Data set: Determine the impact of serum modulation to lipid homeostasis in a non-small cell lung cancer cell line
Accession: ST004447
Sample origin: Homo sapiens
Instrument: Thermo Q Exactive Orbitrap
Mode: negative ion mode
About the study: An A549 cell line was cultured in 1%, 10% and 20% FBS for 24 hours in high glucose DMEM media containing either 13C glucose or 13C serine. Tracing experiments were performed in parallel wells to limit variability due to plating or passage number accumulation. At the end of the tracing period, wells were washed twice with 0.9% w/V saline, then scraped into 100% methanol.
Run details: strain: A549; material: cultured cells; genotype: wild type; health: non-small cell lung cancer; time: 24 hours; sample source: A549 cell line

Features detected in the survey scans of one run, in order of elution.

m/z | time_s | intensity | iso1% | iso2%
654.134 | 1155 | 8.7e4 | - | -
944.169 | 1155 | 7.2e4 | - | -
1167.253 | 1155 | 6.6e4 | - | -
649.145 | 1155 | 6.4e4 | - | -
843.630 | 1156 | 2.7e5 | 36 | -
805.614 | 1156 | 6.0e4 | - | -
757.142 | 1156 | 6.0e4 | - | -
773.578 | 1156 | 2.8e5 | 58 | -
660.595 | 1156 | 1.6e5 | - | -
642.598 | 1156 | 1.4e5 | - | -
779.598 | 1156 | 1.0e5 | - | -
782.608 | 1156 | 6.7e4 | - | -
780.601 | 1157 | 1.1e5 | - | -
597.598 | 1157 | 9.5e4 | - | -
897.186 | 1157 | 6.9e4 | - | -
1121.222 | 1157 | 6.7e4 | - | -
797.155 | 1157 | 6.6e4 | - | -
693.127 | 1157 | 6.2e4 | - | -
776.587 | 1157 | 1.6e5 | - | -
906.696 | 1157 | 9.3e4 | - | -
885.169 | 1157 | 7.6e4 | - | -
821.154 | 1157 | 7.1e4 | - | -
1045.217 | 1157 | 6.7e4 | - | -
763.603 | 1158 | 2.1e5 | 45 | -
769.623 | 1158 | 1.4e5 | - | -
610.544 | 1158 | 1.4e5 | - | -
761.596 | 1158 | 9.7e4 | - | -
738.549 | 1158 | 2.1e5 | - | -
833.687 | 1158 | 2.0e5 | 34 | 63
877.597 | 1158 | 1.3e5 | - | -
741.559 | 1158 | 1.0e5 | - | -
874.683 | 1158 | 1.0e5 | - | -
783.147 | 1158 | 7.5e4 | - | -
1153.240 | 1158 | 7.3e4 | - | -
820.161 | 1158 | 7.3e4 | - | -
1025.213 | 1158 | 7.1e4 | - | -
891.643 | 1158 | 6.3e4 | - | -
926.619 | 1159 | 1.8e5 | 48 | -
870.671 | 1159 | 1.0e5 | - | -
781.592 | 1159 | 9.3e4 | - | -
